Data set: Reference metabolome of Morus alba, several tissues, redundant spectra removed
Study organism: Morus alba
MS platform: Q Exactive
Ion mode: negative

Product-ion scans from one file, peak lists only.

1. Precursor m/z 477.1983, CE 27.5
{"ions": {"59.0125": 0.736, "71.0126": 0.204, "73.0282": 0.104, "85.0283": 0.218, "89.0232": 0.091, "101.0232": 0.143, "113.0234": 0.104, "119.0491": 0.150, "135.0442": 0.176, "179.1072": 0.066, "191.0554": 0.061, "193.0495": 0.090, "195.0656": 0.238, "197.1178": 1.000, "198.1213": 0.061, "241.1080": 0.114, "299.0920": 0.062, "315.1238": 0.161}}

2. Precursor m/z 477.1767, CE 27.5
{"ions": {"59.0125": 0.040, "91.0541": 0.109, "109.0284": 0.152, "121.0284": 0.108, "135.0442": 1.000, "136.0475": 0.043, "148.0520": 0.035, "149.0599": 0.111, "153.0547": 0.034, "161.0599": 0.289, "163.0756": 0.044, "165.0548": 0.058, "175.0757": 0.068, "179.0706": 0.132, "193.0864": 0.163, "315.1238": 0.630, "316.1270": 0.073, "477.1760": 0.054}}

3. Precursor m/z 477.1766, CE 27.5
{"ions": {"91.0541": 0.106, "93.0336": 0.020, "109.0284": 0.144, "121.0285": 0.105, "135.0442": 1.000, "136.0475": 0.043, "148.0520": 0.063, "160.0522": 0.049, "163.0757": 0.061, "175.0756": 0.090, "193.0863": 0.211, "315.1238": 0.449, "316.1266": 0.040, "477.1763": 0.095}}

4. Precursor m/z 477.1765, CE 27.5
{"ions": {"91.0542": 0.102, "93.0335": 0.022, "109.0284": 0.160, "121.0285": 0.094, "135.0442": 1.000, "136.0476": 0.045, "148.0522": 0.031, "160.0523": 0.028, "163.0755": 0.047, "175.0758": 0.059, "193.0865": 0.168, "315.1239": 0.384, "316.1274": 0.045}}

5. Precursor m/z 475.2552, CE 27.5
{"ions": {"59.0125": 1.000, "71.0125": 0.020, "475.2489": 0.029}}

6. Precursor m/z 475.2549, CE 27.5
{"ions": {"59.0125": 1.000, "71.0125": 0.283, "73.0282": 0.118, "83.0125": 0.044, "85.0282": 0.114, "89.0231": 0.175, "95.0124": 0.034, "101.0232": 0.157, "113.0234": 0.220, "119.0339": 0.063, "125.0234": 0.029, "151.0027": 0.043, "161.0449": 0.058, "179.0554": 0.034, "292.0300": 0.068, "373.0574": 0.033, "415.2345": 0.073, "433.2448": 0.040}}

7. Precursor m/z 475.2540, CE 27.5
{"ions": {"59.0125": 1.000, "71.0125": 0.196, "73.0281": 0.060, "83.0125": 0.030, "85.0282": 0.073, "89.0232": 0.122, "101.0232": 0.133, "113.0233": 0.117, "119.0339": 0.045, "125.0237": 0.021, "143.0337": 0.028, "161.0447": 0.053, "179.0553": 0.020, "415.2344": 0.046, "433.2458": 0.040}}

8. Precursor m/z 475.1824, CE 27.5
{"ions": {"59.0126": 0.508, "71.0125": 0.103, "85.0283": 0.040, "87.0078": 0.030, "88.0027": 0.026, "89.0233": 0.082, "101.0232": 0.059, "113.0234": 0.044, "146.0364": 0.289, "147.0434": 0.024, "161.0455": 0.030, "161.0599": 0.121, "164.0472": 0.232, "179.0706": 1.000, "180.0739": 0.060, "233.1182": 0.027, "267.0299": 0.058, "295.0249": 0.042}}

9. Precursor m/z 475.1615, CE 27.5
{"ions": {"59.0125": 0.176, "71.0125": 0.032, "91.0541": 0.108, "93.0333": 0.031, "101.0232": 0.021, "109.0284": 0.136, "121.0285": 0.110, "135.0442": 1.000, "136.0475": 0.038, "147.0442": 0.027, "148.0521": 0.082, "163.0756": 0.059, "176.0475": 0.025, "191.0707": 0.194, "313.1082": 0.552, "314.1115": 0.054, "475.1614": 0.021}}

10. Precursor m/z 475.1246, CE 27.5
{"ions": {"59.0125": 0.364, "60.0158": 0.024, "63.0227": 0.026, "65.0019": 0.067, "71.0125": 0.044, "83.0126": 0.053, "85.0282": 0.025, "93.0333": 0.087, "101.0229": 0.029, "107.0127": 0.128, "113.0232": 0.024, "119.0491": 0.370, "151.0027": 0.391, "177.0185": 0.050, "191.0554": 0.044, "271.0611": 1.000, "272.0644": 0.085, "415.2332": 0.024}}

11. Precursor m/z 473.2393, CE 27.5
{"ions": {"59.0125": 1.000, "71.0125": 0.082, "73.0281": 0.037, "85.0283": 0.023, "89.0231": 0.053, "101.0233": 0.083, "113.0232": 0.032, "119.0343": 0.028, "161.0453": 0.020, "371.2074": 0.043}}

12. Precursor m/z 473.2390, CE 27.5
{"ions": {"59.0125": 1.000}}

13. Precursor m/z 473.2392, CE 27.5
{"ions": {"59.0125": 1.000}}

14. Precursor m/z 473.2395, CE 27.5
{"ions": {"59.0125": 1.000}}

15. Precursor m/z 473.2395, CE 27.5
{"ions": {"59.0125": 1.000, "71.0125": 0.046, "73.0282": 0.033, "85.0284": 0.020, "101.0232": 0.026, "113.0238": 0.022}}

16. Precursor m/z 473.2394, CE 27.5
{"ions": {"59.0125": 1.000}}

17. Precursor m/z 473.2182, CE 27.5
{"ions": {"59.0125": 1.000, "70.0261": 0.044}}

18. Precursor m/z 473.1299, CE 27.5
{"ions": {"59.0126": 0.056, "70.0597": 0.049, "109.0283": 0.418, "111.0076": 0.278, "135.0441": 0.284, "149.0599": 0.088, "162.0312": 0.061, "175.0395": 0.068, "177.0549": 0.404, "191.0343": 0.046, "219.0300": 0.079, "219.0654": 0.071, "221.0450": 1.000, "222.0482": 0.074, "311.0770": 0.865, "312.0809": 0.062, "383.0979": 0.068, "473.1301": 0.181}}

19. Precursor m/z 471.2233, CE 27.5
{"ions": {"59.0125": 1.000, "69.8804": 0.023, "71.0126": 0.027, "73.0282": 0.027, "101.0231": 0.025, "119.0492": 0.055, "189.0915": 0.048, "203.1068": 0.025, "309.1496": 0.025}}

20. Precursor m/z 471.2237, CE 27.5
{"ions": {"59.0125": 1.000, "71.0126": 0.025, "73.0282": 0.032, "101.0233": 0.036, "113.0234": 0.022}}

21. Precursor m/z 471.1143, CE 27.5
{"ions": {"89.0386": 0.022, "105.0334": 0.041, "133.0285": 0.094, "177.0186": 1.000, "178.0222": 0.047}}

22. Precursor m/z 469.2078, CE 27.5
{"ions": {"59.0125": 1.000, "71.0125": 0.628, "73.0282": 0.748, "83.0126": 0.232, "85.0284": 0.081, "89.0231": 0.116, "93.0333": 0.043, "101.0232": 0.652, "113.0233": 0.142, "119.0340": 0.041, "143.0338": 0.038, "161.0446": 0.092, "177.0912": 0.078, "247.1329": 0.086, "264.0428": 0.101, "265.0504": 0.297, "427.1958": 0.057, "469.2075": 0.673}}

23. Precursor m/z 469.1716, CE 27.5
{"ions": {"57.0333": 0.664, "59.0125": 0.099, "71.0125": 0.044, "73.0281": 0.020, "99.0440": 0.392, "101.0232": 0.116, "125.0234": 0.155, "148.0521": 1.000, "149.0554": 0.044, "161.0446": 0.045, "163.0757": 0.839, "164.0788": 0.036}}

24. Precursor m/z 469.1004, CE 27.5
{"ions": {"59.0125": 0.151, "71.0126": 0.349, "72.9919": 0.164, "83.0126": 0.221, "85.0282": 0.130, "99.0076": 0.387, "111.0077": 0.413, "112.9870": 0.941, "115.0027": 0.146, "117.0182": 0.095, "129.0183": 0.228, "142.9975": 0.199, "145.0133": 0.996, "171.0093": 0.106, "173.0083": 0.281, "263.0580": 0.657, "451.0885": 0.105, "469.1009": 1.000}}

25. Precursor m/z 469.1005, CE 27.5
{"ions": {"59.0125": 0.185, "71.0125": 0.379, "72.9919": 0.143, "83.0128": 0.182, "85.0282": 0.130, "99.0076": 0.286, "111.0077": 0.428, "112.9869": 0.779, "115.0026": 0.166, "129.0182": 0.312, "142.9975": 0.215, "145.0134": 0.884, "173.0084": 0.288, "205.0352": 0.084, "231.0314": 0.149, "263.0575": 0.590, "341.1075": 0.089, "469.1003": 1.000}}

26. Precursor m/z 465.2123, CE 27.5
{"ions": {"59.0126": 0.128, "78.9578": 0.090, "95.0127": 0.051, "99.0076": 0.070, "111.0074": 0.055, "116.9274": 0.298, "139.0026": 0.054, "142.9972": 0.076, "152.9951": 0.088, "156.8940": 0.153, "174.0162": 1.000, "199.0241": 0.058, "291.1962": 0.052, "303.1969": 0.058, "347.1857": 0.074, "405.1906": 0.056, "447.2033": 0.050, "465.2133": 0.419}}

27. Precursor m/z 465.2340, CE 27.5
{"ions": {"59.0125": 1.000, "71.0127": 0.053, "89.0232": 0.087, "101.0233": 0.046, "113.0235": 0.027, "119.0340": 0.034, "125.0238": 0.057, "179.0557": 0.021}}

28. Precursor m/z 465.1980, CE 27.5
{"ions": {"57.0332": 0.074, "59.0125": 1.000, "71.0126": 0.307, "85.0283": 0.072, "89.0232": 0.330, "99.0440": 0.130, "101.0233": 0.180, "113.0234": 0.123, "119.0339": 0.161, "123.0805": 0.195, "125.0234": 0.068, "167.0706": 0.209, "179.0556": 0.070, "207.1022": 0.135, "285.1344": 0.776, "303.0877": 0.089, "405.2139": 0.353, "465.1975": 0.474}}

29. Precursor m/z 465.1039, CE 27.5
{"ions": {"57.0332": 0.079, "59.0125": 0.202, "71.0126": 0.029, "83.0126": 0.069, "121.0285": 0.031, "125.0233": 1.000, "126.0265": 0.027, "149.0235": 0.216, "151.0026": 0.045, "153.0183": 0.049, "167.0341": 0.030, "178.9978": 0.095, "275.0559": 0.044, "285.0406": 0.039, "299.0553": 0.031, "303.0511": 0.091, "437.1088": 0.244, "465.1022": 0.103}}

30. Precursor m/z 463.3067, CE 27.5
{"ions": {"57.0332": 0.037, "59.0124": 0.032, "97.0646": 0.101, "123.0805": 0.052, "125.0961": 0.760, "126.0996": 0.031, "169.0864": 0.028, "171.1020": 0.050, "187.0969": 1.000, "188.1005": 0.044, "271.0244": 0.038, "291.1954": 0.036, "300.0277": 0.065, "301.0350": 0.042, "309.2072": 0.064, "365.2701": 0.029}}
